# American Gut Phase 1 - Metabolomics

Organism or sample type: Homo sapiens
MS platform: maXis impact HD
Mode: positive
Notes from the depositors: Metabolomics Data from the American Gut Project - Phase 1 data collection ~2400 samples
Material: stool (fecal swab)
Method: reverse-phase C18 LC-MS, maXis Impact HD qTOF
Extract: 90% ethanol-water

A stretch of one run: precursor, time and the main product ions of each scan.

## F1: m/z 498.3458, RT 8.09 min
83.050,6.9 95.072,7.2 95.084,16.7 98.985,37.9 164.111,7.5 164.179,8.4 167.104,8.4 170.064,8.4 172.141,5.7 175.125,8.7 177.166,11.0 311.262,8.1 311.296,55.5 354.676,7.5 498.352,100.0

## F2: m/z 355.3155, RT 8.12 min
95.017,15.9 99.062,15.5 101.044,10.1 107.072,13.5 109.106,11.2 117.070,12.8 121.067,15.9 129.076,9.8 147.083,15.2 150.100,13.5 177.133,11.2 247.173,9.5 264.942,10.1 311.293,38.2 313.294,40.6 314.300,14.5 331.304,100.0 332.307,34.8 338.342,18.2 349.314,25.7 351.300,9.8 355.321,44.3

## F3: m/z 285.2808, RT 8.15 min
81.071,8.2 85.100,10.6 89.059,15.7 97.065,7.6 103.076,20.5 115.073,12.1 121.063,7.3 123.109,7.6 131.114,6.6 133.088,9.7 135.119,9.7 139.115,6.6 149.123,8.2 163.147,9.4 173.163,10.6 187.179,8.5 191.176,7.6 195.174,7.9 216.205,6.9 229.221,10.0 283.264,11.8 285.277,100.0

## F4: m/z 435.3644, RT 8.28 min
98.984,100.0 109.104,4.6 177.167,5.0 267.174,6.0 311.293,19.7

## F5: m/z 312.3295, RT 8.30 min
88.077,3.5 95.083,4.8 100.124,3.2 109.103,3.7 111.117,2.9 167.146,2.9 172.170,2.8 185.145,4.4 212.206,3.7 227.227,3.8 270.265,3.7 270.315,2.9 306.166,3.1 310.305,3.2 312.328,100.0

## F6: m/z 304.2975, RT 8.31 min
80.049,9.2 91.054,5.2 199.171,3.3 214.121,3.8 302.114,3.4 302.307,5.3 304.301,100.0

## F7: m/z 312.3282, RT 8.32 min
111.114,4.7 116.110,2.4 131.080,3.5 145.112,2.9 155.141,1.9 177.173,1.6 178.077,2.3 181.161,1.6 186.187,2.3 200.203,2.5 268.300,2.0 270.279,2.2 293.295,1.9 294.288,1.9 310.130,1.5 312.328,100.0

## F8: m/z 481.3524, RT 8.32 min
87.044,5.5 175.133,6.6 199.167,7.1 201.164,5.8 227.202,6.3 233.177,5.8 234.175,5.8 247.240,6.1 283.260,8.4 296.162,8.2 311.290,11.3 312.300,10.8 337.250,6.1 341.346,7.7 359.220,7.9 359.924,9.8 362.311,6.1 383.352,9.8 461.378,7.9 479.338,7.4 479.376,6.3 481.352,100.0

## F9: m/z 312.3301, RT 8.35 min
83.086,4.3 145.108,4.1 239.144,4.3 242.852,3.5 270.279,3.0 308.079,2.8 310.312,3.5 312.326,100.0

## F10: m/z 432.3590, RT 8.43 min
98.985,100.0 109.099,8.5 116.998,9.5 121.065,7.5 127.108,9.8 163.117,8.0 164.089,9.0 180.960,6.3 189.092,5.3 191.108,32.5 196.974,6.8 197.023,5.3 213.010,7.0 229.003,8.1 236.052,5.3 267.173,5.4 312.300,5.3 332.880,6.1 415.358,5.3 416.364,5.8 430.387,7.8 432.362,18.0

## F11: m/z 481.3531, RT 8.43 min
84.089,7.8 90.060,6.4 111.116,3.9 117.092,5.6 126.019,7.6 152.060,7.6 163.094,12.7 178.118,4.7 213.063,8.6 243.212,5.4 257.228,5.4 266.216,6.6 268.181,6.9 308.302,6.1 311.295,6.1 328.272,5.6 427.312,4.2 436.279,8.1 464.249,5.4 465.444,5.1 481.351,100.0

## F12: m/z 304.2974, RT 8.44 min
80.050,12.6 81.053,4.5 302.315,4.8 304.300,100.0

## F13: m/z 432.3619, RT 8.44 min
98.985,100.0 116.994,8.4 152.085,5.3 164.085,12.0 179.001,5.9 191.108,28.6 192.105,4.1 194.998,8.1 267.168,14.6 297.271,4.1 432.357,25.2

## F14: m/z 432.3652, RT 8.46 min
80.971,4.9 85.101,4.6 95.090,4.7 98.986,100.0 109.105,4.9 116.997,7.4 125.125,4.9 150.066,5.3 151.075,10.7 152.085,6.8 164.080,6.5 165.090,8.4 189.090,6.1 191.107,10.9 192.105,7.0 194.996,13.9 197.012,6.1 246.187,5.1 267.097,7.2 281.105,11.1 325.305,5.1 372.378,4.9

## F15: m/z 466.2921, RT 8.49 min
81.071,14.8 126.024,43.8 128.016,12.4 139.080,10.0 145.097,14.1 162.136,19.0 163.148,13.5 171.114,10.3 175.142,10.0 177.166,24.1 201.167,20.7 215.183,9.7 256.212,10.7 263.207,12.8 356.203,12.4 370.203,13.5 445.378,14.8 446.371,11.0 463.388,25.9 464.287,13.1 464.386,12.4 466.297,100.0

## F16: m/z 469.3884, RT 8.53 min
95.090,2.6 97.103,2.0 108.012,1.6 120.078,1.3 126.019,1.7 147.122,2.7 164.152,1.4 191.172,1.5 201.089,1.4 277.151,1.7 311.291,1.5 323.287,1.4 324.258,1.5 339.273,1.9 358.686,1.9 453.216,1.6 466.304,2.0 466.538,2.1 467.265,1.7 467.338,17.2 467.497,1.3 469.389,100.0

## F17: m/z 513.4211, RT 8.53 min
511.360,100.0

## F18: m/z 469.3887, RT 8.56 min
95.086,1.5 103.040,1.8 121.102,1.7 126.022,1.7 147.121,1.4 148.030,2.4 191.142,1.4 191.183,1.7 222.077,1.5 276.126,1.8 283.171,1.5 302.151,1.4 311.302,1.8 323.268,2.5 341.289,2.8 342.295,2.9 396.244,1.4 408.367,1.8 466.288,3.2 466.384,1.6 467.336,32.0 469.388,100.0

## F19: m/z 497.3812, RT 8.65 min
98.983,6.3 160.076,100.0 161.079,5.3 177.102,13.2 188.081,4.0 482.412,5.1 494.468,4.0 494.558,7.9 495.404,8.2 497.382,61.4

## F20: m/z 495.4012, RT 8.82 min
90.056,6.4 98.985,100.0 109.101,4.8 152.998,4.3 157.119,4.6 228.207,4.5 267.174,33.4 271.237,4.1 335.299,6.5 435.357,18.8 436.366,8.9 457.348,7.5 458.328,4.3 492.403,5.6

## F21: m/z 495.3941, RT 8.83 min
95.088,9.7 98.985,100.0 99.081,4.9 121.084,4.1 157.123,8.0 175.831,4.3 183.173,4.7 228.210,4.1 267.176,17.7 268.000,4.1 281.278,6.6 283.122,6.6 319.338,5.6 377.386,4.1 435.305,4.3 435.355,29.9 467.331,4.3 493.218,6.4

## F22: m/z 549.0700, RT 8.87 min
108.084,8.2 115.078,19.5 116.078,9.0 117.091,100.0 135.126,9.3 137.109,9.9 165.091,17.5 175.134,11.1 176.139,16.3 181.158,7.9 227.199,18.9 231.166,18.9 250.252,9.3 254.162,8.7 256.117,9.9 282.279,14.0 291.203,8.2 311.299,20.4 505.419,8.2 534.511,9.0 547.324,10.2 547.354,8.5

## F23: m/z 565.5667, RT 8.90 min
85.060,9.0 87.047,9.0 88.046,8.2 117.093,8.6 157.112,7.5 175.136,13.5 228.818,7.3 233.176,16.1 244.177,8.4 247.831,7.5 282.280,84.6 283.281,17.8 299.313,27.2 310.315,100.0 311.309,8.2 312.303,9.2 327.344,17.2 331.735,7.7 544.540,7.9 563.493,11.6 563.662,7.7 565.570,85.8

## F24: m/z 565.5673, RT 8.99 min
117.091,4.8 281.299,10.2 282.281,71.0 283.284,14.6 299.306,24.2 309.328,11.9 310.312,71.3 311.312,17.7 327.338,21.2 328.331,2.9 565.571,100.0

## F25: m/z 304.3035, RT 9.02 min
80.051,11.1 96.046,1.6 110.060,2.0 165.127,2.4 250.011,1.3 286.246,1.6 290.761,2.9 304.301,100.0

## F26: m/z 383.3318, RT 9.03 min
85.106,8.8 111.115,14.7 121.066,100.0 123.118,8.8 135.081,12.0 135.122,9.6 147.083,27.3 148.086,12.0 155.089,10.2 173.096,13.9 175.110,8.6 187.110,8.3 215.148,9.6 249.258,19.5 257.190,19.8 289.904,8.8 299.250,11.8 327.267,8.6 338.342,14.4 365.381,8.3 381.227,13.6 381.326,15.0

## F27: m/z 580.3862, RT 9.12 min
81.034,14.1 117.094,8.5 151.113,9.2 186.133,15.3 215.151,12.7 221.157,9.4 221.193,13.9 227.197,14.1 233.171,11.7 255.230,17.6 267.175,10.6 277.215,16.2 282.277,8.7 302.318,9.9 310.312,16.0 324.292,12.7 337.746,12.9 351.231,12.0 545.885,10.1 563.563,11.7 578.498,15.5 580.388,100.0

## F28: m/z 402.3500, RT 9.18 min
83.089,7.8 97.104,7.1 124.048,5.1 132.082,4.6 136.058,16.0 137.060,37.0 138.065,6.4 150.070,3.8 162.898,4.7 164.081,3.8 175.158,5.1 177.090,21.1 178.096,9.1 199.079,5.3 255.220,4.6 262.197,4.4 283.264,5.1 284.228,4.0 303.237,4.6 325.199,4.2 399.364,6.0 402.350,100.0

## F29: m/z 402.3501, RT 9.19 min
83.082,6.4 121.064,15.4 136.050,11.1 137.062,45.2 138.068,11.9 149.096,6.6 150.073,8.0 163.077,10.1 163.112,4.7 164.085,5.3 177.092,26.5 178.095,12.5 179.101,6.0 191.103,5.5 193.093,6.4 205.102,6.2 206.134,6.6 227.194,5.5 310.352,4.5 388.330,5.1 400.835,7.2 402.354,100.0

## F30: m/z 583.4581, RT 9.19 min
117.092,8.0 125.992,5.3 175.133,6.0 562.522,4.4 580.527,8.1 581.442,100.0 583.457,87.3

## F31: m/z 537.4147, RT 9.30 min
102.128,4.5 170.107,4.4 198.915,4.5 199.915,4.1 227.227,3.7 253.192,4.2 256.266,3.9 261.170,4.6 268.269,3.7 281.294,4.5 282.282,34.9 283.277,4.1 286.007,3.9 298.235,6.2 299.305,14.8 309.329,7.2 386.046,5.3 394.121,4.2 423.461,4.1 499.198,4.1 535.360,6.3 537.416,100.0

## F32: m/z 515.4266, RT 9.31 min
81.071,17.2 84.081,12.9 133.083,17.2 171.136,17.8 176.113,15.3 199.171,12.3 227.202,100.0 228.204,19.0 236.238,13.5 255.234,27.0 256.255,13.5 268.193,16.6 305.181,14.1 311.287,14.1 427.272,12.9 431.312,16.0 440.427,12.3 471.389,20.9 480.158,12.9 512.484,23.9 512.517,27.6 513.344,11.7

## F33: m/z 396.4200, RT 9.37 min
81.071,7.3 97.102,10.0 114.094,7.6 132.088,7.3 157.096,7.3 172.177,7.6 266.162,7.0 269.224,5.5 284.297,10.6 327.277,5.8 349.301,5.5 379.309,6.7 394.207,4.8 394.354,7.3 394.429,7.6 396.422,100.0

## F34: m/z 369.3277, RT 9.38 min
123.086,9.8 125.019,6.8 131.083,10.5 145.030,7.7 186.120,10.8 187.129,6.5 188.124,8.3 192.978,5.8 197.110,7.7 280.258,7.1 281.060,7.7 304.179,5.2 308.337,12.6 369.322,100.0

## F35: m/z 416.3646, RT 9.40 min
95.086,6.0 122.075,5.2 150.072,13.2 151.077,91.6 152.081,15.5 163.118,4.8 177.091,15.0 191.109,10.8 192.090,3.9 323.274,4.9 371.251,4.7 414.298,5.7 414.377,3.7 416.366,100.0

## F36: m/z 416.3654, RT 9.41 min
122.075,4.4 123.081,5.5 150.069,13.4 151.076,100.0 152.085,6.9 165.091,4.1 177.092,10.5 191.108,18.4 205.126,8.9 416.365,84.1

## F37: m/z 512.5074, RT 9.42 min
95.088,24.3 166.170,16.2 192.138,19.8 227.200,23.5 235.240,17.7 236.238,15.4 252.271,50.0 254.241,22.1 264.277,16.2 270.278,17.7 271.276,26.5 282.280,17.7 283.266,17.7 373.358,16.2 492.485,87.5 494.500,61.0 495.505,39.0 496.471,20.6 510.393,28.7 510.430,24.3 510.456,17.7 512.501,100.0

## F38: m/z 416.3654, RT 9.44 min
150.068,9.4 151.076,62.8 152.082,6.1 177.090,9.9 191.107,16.5 205.124,6.2 416.365,100.0

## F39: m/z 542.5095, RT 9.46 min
83.087,5.9 95.089,9.2 164.020,5.5 201.177,5.7 252.271,30.7 253.271,10.2 264.269,6.4 265.985,9.0 270.281,30.2 272.259,6.1 282.282,10.9 283.278,5.5 284.294,7.6 499.285,9.5 506.497,23.4 524.509,100.0 525.509,29.6 539.517,6.6 539.866,6.6 540.302,6.1 540.542,13.5 542.514,88.0

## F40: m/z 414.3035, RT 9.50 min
111.115,5.5 123.083,6.3 137.062,5.5 149.097,4.0 150.070,17.3 151.076,100.0 152.082,11.1 159.080,4.6 159.119,6.4 163.114,6.0 164.084,6.8 165.091,7.3 177.090,6.3 187.116,4.9 191.108,23.4 205.126,8.4 387.329,5.8 412.369,6.1 414.298,4.8

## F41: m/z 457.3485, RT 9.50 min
103.036,4.6 117.091,6.0 135.120,6.3 165.092,7.1 188.041,8.5 189.169,6.0 199.174,6.8 225.259,6.3 236.899,4.6 271.228,5.2 274.177,6.3 289.117,5.2 331.297,7.1 373.187,5.5 404.159,6.3 422.326,5.7 423.285,6.8 455.253,6.0 455.326,6.8 457.344,100.0

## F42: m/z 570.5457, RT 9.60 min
81.067,6.2 111.121,7.0 227.158,6.8 227.189,6.0 244.948,6.8 266.287,32.5 268.264,19.5 282.690,7.0 284.291,16.8 302.305,6.2 308.294,8.7 326.305,8.9 387.197,6.6 534.484,6.0 534.527,24.6 535.522,10.4 548.843,6.0 551.505,11.2 552.534,57.6 553.528,15.1 567.568,7.2 570.549,100.0

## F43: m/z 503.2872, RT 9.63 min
119.083,3.7 133.101,3.5 147.122,6.4 177.108,4.1 236.134,4.9 267.180,3.7 338.064,4.7 353.203,4.9 411.358,6.8 457.246,5.9 459.103,3.9 500.406,7.2 501.289,4.1 501.392,9.4 503.282,100.0

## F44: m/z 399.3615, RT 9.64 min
83.047,8.0 97.065,10.3 109.064,6.2 111.071,8.4 123.082,13.2 134.102,6.6 151.102,5.0 163.108,4.6 189.169,7.8 201.156,8.4 249.261,4.6 289.271,4.3 327.196,6.8 339.323,7.5 355.196,6.2 357.179,5.9 381.358,4.6 397.236,5.3 397.284,8.0 397.315,7.3 397.377,4.3 399.365,100.0

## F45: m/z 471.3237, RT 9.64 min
121.100,79.4 177.168,61.8 180.136,50.0 203.086,85.3 229.188,73.5 251.047,55.9 323.104,100.0 395.321,70.6 428.364,70.6 468.410,52.9 469.190,47.1 469.240,55.9 469.269,64.7

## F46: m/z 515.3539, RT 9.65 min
87.048,9.7 104.945,5.6 133.084,8.8 137.132,7.8 232.180,9.4 267.182,7.8 284.186,6.6 284.276,6.2 331.167,6.9 335.233,9.1 345.168,8.1 426.385,5.9 427.261,12.8 470.325,7.2 495.347,9.1 495.420,7.8 495.485,6.2 509.319,6.9 512.514,7.2 513.373,6.2 513.420,7.2 515.357,100.0

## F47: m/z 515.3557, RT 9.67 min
98.987,8.5 137.132,4.9 141.085,4.4 240.113,5.5 256.266,4.7 275.162,8.9 275.289,4.2 282.277,5.3 285.173,5.1 401.378,7.0 411.242,5.1 456.169,8.7 456.344,4.4 460.224,7.8 472.323,3.6 476.455,3.4 489.796,4.9 512.229,4.9 512.298,6.6 513.399,4.0 515.354,100.0

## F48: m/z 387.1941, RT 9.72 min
159.114,6.1 191.079,3.4 209.187,4.2 228.179,4.4 273.219,3.8 315.261,4.2 317.052,5.9 329.706,10.2 341.201,18.0 342.198,4.7 385.257,33.5 385.355,3.6 385.407,4.0 387.196,100.0

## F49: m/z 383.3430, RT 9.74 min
87.046,8.9 145.101,6.1 186.115,11.5 187.124,24.5 188.129,6.1 211.123,5.7 291.791,12.7 319.295,9.9 321.229,6.7 322.351,5.7 325.262,5.1 338.337,15.6 381.328,23.6 383.346,100.0

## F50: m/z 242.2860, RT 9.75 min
114.139,3.3 125.130,3.5 209.072,3.9 242.284,100.0

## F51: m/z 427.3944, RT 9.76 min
117.091,4.0 133.104,4.7 135.119,6.6 137.096,5.0 149.095,12.4 159.115,4.4 163.111,11.9 164.083,4.0 165.092,100.0 173.097,10.2 179.102,6.1 180.110,4.3 187.151,4.7 191.108,12.3 193.202,5.8 204.112,7.4 205.125,11.2 219.142,6.5 247.163,9.3 303.241,8.9 345.285,4.0 427.400,8.5

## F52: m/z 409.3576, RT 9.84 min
125.134,45.7 130.069,38.6 173.105,47.1 185.110,38.6 186.116,40.0 187.125,100.0 197.098,31.4 199.131,71.4 199.164,48.6 199.792,24.3 351.177,42.9 375.268,31.4 407.186,42.9 407.258,35.7

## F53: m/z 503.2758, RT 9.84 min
109.098,4.1 133.100,4.1 242.111,4.7 263.154,3.4 291.226,5.1 295.294,6.1 347.338,6.1 353.228,7.3 366.278,4.7 425.285,5.5 457.281,39.6 458.299,4.7 479.387,3.9 500.244,3.6 500.410,6.7 501.347,12.4 501.405,9.5 501.546,6.5 503.282,100.0

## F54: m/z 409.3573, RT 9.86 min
93.068,12.8 97.072,7.9 139.114,5.7 157.105,7.6 173.107,20.4 185.108,7.1 187.124,34.8 188.125,8.7 199.125,6.5 207.176,4.9 212.121,5.4 259.241,5.4 300.053,9.2 332.255,5.2 349.211,7.9 351.176,6.5 371.159,5.4 393.348,7.6 394.331,4.9 407.241,5.2 409.359,100.0

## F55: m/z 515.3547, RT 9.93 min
87.044,6.4 142.029,4.2 257.274,4.0 287.191,4.0 289.066,4.0 299.055,5.5 356.219,5.9 358.122,5.3 397.801,4.7 469.308,9.1 470.331,4.7 473.266,3.4 512.517,9.7 513.170,5.1 513.384,3.4 515.355,100.0

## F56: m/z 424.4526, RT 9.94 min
117.061,3.7 145.085,5.7 200.203,6.1 201.203,5.9 256.283,8.1 257.261,7.0 314.310,7.0 364.293,4.8 371.331,5.7 378.318,6.8 405.322,5.0 422.370,8.5 424.456,100.0

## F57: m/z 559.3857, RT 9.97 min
145.078,10.1 152.068,7.1 175.135,8.9 195.045,7.1 264.272,13.7 265.251,7.1 282.281,7.1 321.853,6.2 352.328,6.0 393.200,8.9 401.219,8.0 475.733,9.8 499.368,6.0 513.457,6.5 515.322,23.8 515.947,8.3 531.379,6.8 556.383,11.9 557.356,17.0 557.393,8.6 557.455,8.0 559.384,100.0

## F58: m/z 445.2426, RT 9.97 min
139.076,6.2 139.111,6.5 149.045,11.7 290.262,4.1 341.188,4.1 349.264,5.4 355.253,5.2 359.172,4.9 399.236,7.5 400.241,5.4 401.247,9.8 427.354,4.7 442.422,6.7 443.159,7.0 443.298,53.4 443.330,24.6 445.238,100.0

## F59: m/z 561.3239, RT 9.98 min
97.104,5.8 124.088,9.6 125.089,4.6 252.261,4.3 264.269,32.0 282.200,5.9 282.282,11.9 310.306,7.4 399.243,7.1 456.232,5.3 469.321,4.3 515.321,4.3 516.315,4.1 528.505,6.3 531.399,4.4 546.533,36.7 558.359,4.9 558.397,5.3 558.455,5.6 559.381,81.5 559.518,15.8 561.331,100.0

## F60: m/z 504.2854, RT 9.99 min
139.071,24.8 159.070,18.4 163.105,24.0 170.072,15.2 198.136,20.8 253.138,20.0 264.267,28.0 298.095,14.4 387.246,21.6 399.241,13.6 437.200,16.0 457.270,34.4 457.305,20.8 458.258,15.2 501.210,13.6 501.390,32.0 501.451,16.0 502.384,14.4 504.280,100.0
